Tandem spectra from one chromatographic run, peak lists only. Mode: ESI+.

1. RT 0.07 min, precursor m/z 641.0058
# M/Z, intensity [%]
602.0206, 100

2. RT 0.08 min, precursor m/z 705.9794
# M/Z, intensity [%]
644.0107, 100
705.9810, 33
602.0223, 20
645.0221, 11
685.9825, 4

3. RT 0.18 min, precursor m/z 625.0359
# M/Z, intensity [%]
622.0284, 100
623.0313, 19
540.0056, 13
477.9893, 5
558.0160, 4

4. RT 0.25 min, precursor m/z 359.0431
# M/Z, intensity [%]
269.0475, 100
359.0420, 50
301.0374, 35
199.9903, 34
204.0248, 25
255.0318, 22
132.0026, 19
257.0476, 16
146.0180, 14
126.9742, 14
226.0048, 10
270.0518, 8
283.0284, 7
243.0311, 7

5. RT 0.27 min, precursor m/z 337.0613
# M/Z, intensity [%]
337.0618, 100
279.0559, 69
204.0242, 68
132.0023, 59
146.0182, 52
203.0763, 42
175.0439, 27
233.0508, 23
138.0515, 21
178.0076, 20
261.0447, 13
217.0550, 12
221.0539, 10
280.0613, 8

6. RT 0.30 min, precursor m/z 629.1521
# M/Z, intensity [%]
337.0616, 100
315.0791, 13
338.0645, 11

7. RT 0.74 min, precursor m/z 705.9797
# M/Z, intensity [%]
644.0095, 100
705.9829, 23
645.0156, 15
602.0181, 9
82.9462, 7
622.0251, 6
685.9724, 6
582.0217, 5

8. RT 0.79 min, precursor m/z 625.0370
# M/Z, intensity [%]
622.0289, 100
623.0319, 18
540.0063, 11
477.9893, 5
558.0168, 4

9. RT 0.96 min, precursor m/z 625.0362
# M/Z, intensity [%]
622.0292, 100
623.0322, 18
540.0065, 10
477.9895, 4
558.0173, 3

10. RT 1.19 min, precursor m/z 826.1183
# M/Z, intensity [%]
622.0288, 100
188.0698, 34
623.0333, 14
205.0969, 14

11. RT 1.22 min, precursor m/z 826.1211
# M/Z, intensity [%]
622.0290, 100
188.0701, 34
623.0325, 14
205.0971, 13
189.0727, 4

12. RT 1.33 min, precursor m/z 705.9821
# M/Z, intensity [%]
644.0098, 100
705.9799, 48
602.0312, 16
645.0234, 14
622.0292, 10
685.9752, 7
603.0212, 6
582.0172, 5

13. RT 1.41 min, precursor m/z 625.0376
# M/Z, intensity [%]
622.0287, 100
623.0317, 18
540.0063, 11
477.9902, 4
558.0174, 4

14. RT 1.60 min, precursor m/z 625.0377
# M/Z, intensity [%]
622.0287, 100
623.0314, 18
540.0063, 12
477.9901, 5
558.0158, 4

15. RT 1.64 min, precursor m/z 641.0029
# M/Z, intensity [%]
602.0186, 100
465.1695, 24

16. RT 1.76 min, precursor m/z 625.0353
# M/Z, intensity [%]
622.0286, 100
623.0312, 18
540.0064, 11
477.9884, 4
558.0161, 3

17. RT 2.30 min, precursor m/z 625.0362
# M/Z, intensity [%]
622.0285, 100
623.0320, 18
540.0060, 12
477.9899, 4
558.0159, 3

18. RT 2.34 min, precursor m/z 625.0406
# M/Z, intensity [%]
622.0287, 100
623.0311, 18
540.0057, 11
477.9897, 4
558.0173, 4

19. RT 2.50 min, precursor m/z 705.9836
# M/Z, intensity [%]
644.0115, 100
705.9832, 27
602.0320, 19
645.0146, 16
622.0301, 5
646.0199, 5

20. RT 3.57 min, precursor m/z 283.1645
# M/Z, intensity [%]
223.9706, 100
225.9681, 87
117.0575, 79
143.0721, 50
158.0830, 32
267.9802, 23
145.0519, 19
265.9794, 19
195.9757, 11
187.0626, 10
131.0736, 8
144.0766, 8
237.0003, 8
159.0681, 8

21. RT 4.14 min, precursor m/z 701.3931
# M/Z, intensity [%]
701.3929, 100
644.0076, 28

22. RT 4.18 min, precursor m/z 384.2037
# M/Z, intensity [%]
384.2037, 100
313.2042, 12
89.0604, 8
133.0824, 7
233.0636, 6
120.0791, 6

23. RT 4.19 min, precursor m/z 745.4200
# M/Z, intensity [%]
745.4188, 100
129.0513, 3
135.0024, 1

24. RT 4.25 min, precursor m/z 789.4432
# M/Z, intensity [%]
789.4438, 100
677.9916, 3

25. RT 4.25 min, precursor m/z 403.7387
# M/Z, intensity [%]
151.6380, 100
135.0018, 87

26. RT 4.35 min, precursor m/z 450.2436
# M/Z, intensity [%]
450.2415, 100
447.2376, 8
447.7357, 3
144.0770, 2

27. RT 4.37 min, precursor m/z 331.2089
# M/Z, intensity [%]
331.2089, 100
255.1129, 38
227.1188, 11
329.1945, 7
256.1161, 6
240.0879, 5
227.0850, 4
212.1012, 4
210.0915, 3
241.0956, 3
228.1184, 2
283.1071, 2
199.1189, 2
187.0909, 2

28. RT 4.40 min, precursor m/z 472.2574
# M/Z, intensity [%]
472.2565, 100
469.2407, 6
133.0854, 3
469.7487, 3
177.1100, 2
277.0977, 2

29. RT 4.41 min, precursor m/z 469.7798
# M/Z, intensity [%]
251.0888, 100
142.9371, 98

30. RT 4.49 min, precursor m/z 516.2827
# M/Z, intensity [%]
516.2806, 100
514.2694, 4
431.0372, 3
250.1221, 2

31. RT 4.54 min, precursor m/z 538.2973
# M/Z, intensity [%]
538.2957, 100
535.2836, 3
133.0908, 3
135.0053, 3

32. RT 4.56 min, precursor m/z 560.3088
# M/Z, intensity [%]
560.3092, 100
387.2140, 8
557.3049, 3
89.0592, 3
199.0218, 2
133.0842, 2
558.3019, 2
177.0997, 1
347.2218, 1

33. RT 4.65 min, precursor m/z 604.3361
# M/Z, intensity [%]
604.3354, 100
601.3229, 3
133.0864, 3

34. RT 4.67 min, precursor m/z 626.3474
# M/Z, intensity [%]
623.0314, 100
624.0338, 28
626.3487, 12
541.0094, 10
622.0303, 5
540.0057, 4
559.0197, 4
542.0108, 4
478.9882, 3

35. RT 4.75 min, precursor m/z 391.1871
# M/Z, intensity [%]
389.2512, 100
158.0594, 34
132.0431, 30
130.0636, 21
157.0764, 21
219.0754, 15
311.1719, 12
149.0202, 11
174.0538, 11
146.0602, 9
175.0843, 9
300.9803, 9
272.1638, 7
284.1642, 6

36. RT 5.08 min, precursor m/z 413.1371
# M/Z, intensity [%]
142.9381, 100
197.1313, 16
213.1621, 15
253.1939, 8
198.1355, 6
295.1942, 5
254.1966, 5
145.1011, 4
199.1514, 4
313.2095, 4
147.1141, 4
171.1106, 4

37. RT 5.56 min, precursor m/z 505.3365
# M/Z, intensity [%]
505.3359, 100
505.2646, 5
504.2730, 5

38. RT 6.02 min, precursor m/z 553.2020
# M/Z, intensity [%]
377.1693, 100
553.2014, 50
378.1729, 20
331.1631, 17
507.1987, 10
221.0002, 8
379.1745, 3
508.1990, 3
332.1707, 3

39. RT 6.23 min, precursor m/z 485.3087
# M/Z, intensity [%]
485.3089, 100
483.2900, 11

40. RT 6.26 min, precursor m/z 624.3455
# M/Z, intensity [%]
622.0292, 100
540.0062, 12
477.9897, 5
558.0161, 4

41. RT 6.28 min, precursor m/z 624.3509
# M/Z, intensity [%]
622.0289, 100
540.0066, 13
477.9897, 5
558.0181, 4
475.9951, 3

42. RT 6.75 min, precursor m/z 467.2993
# M/Z, intensity [%]
467.2980, 100
465.2809, 17

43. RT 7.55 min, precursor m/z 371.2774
# M/Z, intensity [%]
283.2621, 100
371.2755, 24
284.2670, 20
80.9472, 6

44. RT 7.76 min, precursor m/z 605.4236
# M/Z, intensity [%]
605.4254, 100
345.2388, 2

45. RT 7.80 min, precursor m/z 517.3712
# M/Z, intensity [%]
517.3708, 100
446.2315, 22
343.2232, 16
447.2323, 6
482.2092, 4
344.2175, 3

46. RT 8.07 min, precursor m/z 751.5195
# M/Z, intensity [%]
751.5183, 100
129.0518, 4

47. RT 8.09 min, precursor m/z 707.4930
# M/Z, intensity [%]
707.4919, 100
80.9490, 3
644.0046, 2

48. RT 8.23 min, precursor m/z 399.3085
# M/Z, intensity [%]
399.3069, 100
311.2910, 13
343.2253, 7
173.1311, 3
317.1729, 2

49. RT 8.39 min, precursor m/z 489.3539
# M/Z, intensity [%]
489.3535, 100
375.1705, 27
319.1091, 27
217.0781, 24
487.3481, 17
376.1686, 12
320.1121, 10
431.2368, 9
153.1250, 9
80.9465, 6
109.0998, 6
263.0450, 5
79.0526, 5
246.9348, 5

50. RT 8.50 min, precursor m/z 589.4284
# M/Z, intensity [%]
589.4277, 100
587.5484, 11
519.2638, 5
553.3517, 5
533.3173, 4
304.2575, 4
138.9038, 3
558.0179, 3

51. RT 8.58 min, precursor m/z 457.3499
# M/Z, intensity [%]
457.3493, 100
343.2214, 13
80.9488, 4
344.2274, 3

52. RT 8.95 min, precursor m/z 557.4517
# M/Z, intensity [%]
301.2110, 100
302.2146, 20

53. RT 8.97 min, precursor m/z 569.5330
# M/Z, intensity [%]
569.5331, 100
535.3377, 82
551.5236, 29
536.3379, 15
552.5287, 14
282.2812, 9
513.2847, 8
566.6259, 8
567.3553, 8
313.2924, 7
317.2493, 7
311.2975, 6
295.2832, 6
537.3393, 6

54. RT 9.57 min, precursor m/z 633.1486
# M/Z, intensity [%]
633.1501, 100
357.0646, 6
356.0701, 4
223.0636, 4
355.0712, 3
358.0671, 3
373.0996, 2
225.0451, 2
281.0496, 2
283.0444, 2
285.0129, 2
287.0051, 2
299.0651, 1
282.0497, 1

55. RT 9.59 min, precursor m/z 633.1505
# M/Z, intensity [%]
633.1504, 100
223.0636, 6
357.0670, 6
356.0709, 5
355.0690, 5
301.0597, 2
225.0582, 2
358.0675, 2
287.0075, 2
299.0614, 2
360.0278, 2
285.0127, 2
281.0473, 2
286.0088, 2

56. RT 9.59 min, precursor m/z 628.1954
# M/Z, intensity [%]
355.0700, 100
223.0632, 48
356.0709, 38
299.0626, 37
285.0094, 29
266.9983, 23
281.0508, 23
371.1007, 18
357.0680, 18
359.0284, 18
341.0175, 17
225.0439, 16
73.0468, 11
224.0641, 10

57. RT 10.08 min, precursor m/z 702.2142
# M/Z, intensity [%]
355.0703, 100
223.0637, 47
299.0620, 35
359.0293, 32
356.0704, 31
429.0880, 30
371.1003, 28
341.0178, 28
281.0502, 21
285.0081, 20
357.0671, 19
430.0896, 15
266.9981, 15
297.0831, 13

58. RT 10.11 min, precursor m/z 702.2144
# M/Z, intensity [%]
355.0703, 100
223.0612, 33
299.0599, 25
267.0008, 25
356.0693, 24
281.0500, 22
359.0257, 22
341.0173, 21
225.0403, 20
285.0103, 18
357.0677, 17
371.1025, 16
429.0888, 15
297.0827, 15

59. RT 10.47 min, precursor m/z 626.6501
# M/Z, intensity [%]
623.0318, 100
624.0343, 58
541.0057, 13
625.0350, 9
559.0203, 6
542.0117, 6
478.9921, 5
622.0278, 5
477.9931, 3
331.9560, 3
394.9726, 3
539.9988, 3

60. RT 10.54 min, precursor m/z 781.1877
# M/Z, intensity [%]
781.1863, 100
355.0696, 8
357.0679, 6
356.0713, 5
299.0610, 4
223.0652, 3
358.0693, 3
301.0599, 3
372.1007, 3
73.0466, 3
300.0682, 2
360.0301, 2
361.0308, 2
371.1000, 2

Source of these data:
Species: Homo sapiens
MS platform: maXis
Preparation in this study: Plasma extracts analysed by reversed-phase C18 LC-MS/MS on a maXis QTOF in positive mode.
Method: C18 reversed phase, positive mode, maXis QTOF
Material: blood plasma
Data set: ONR - Human-Plasma - QTOF
Tags: human, plasma
Repository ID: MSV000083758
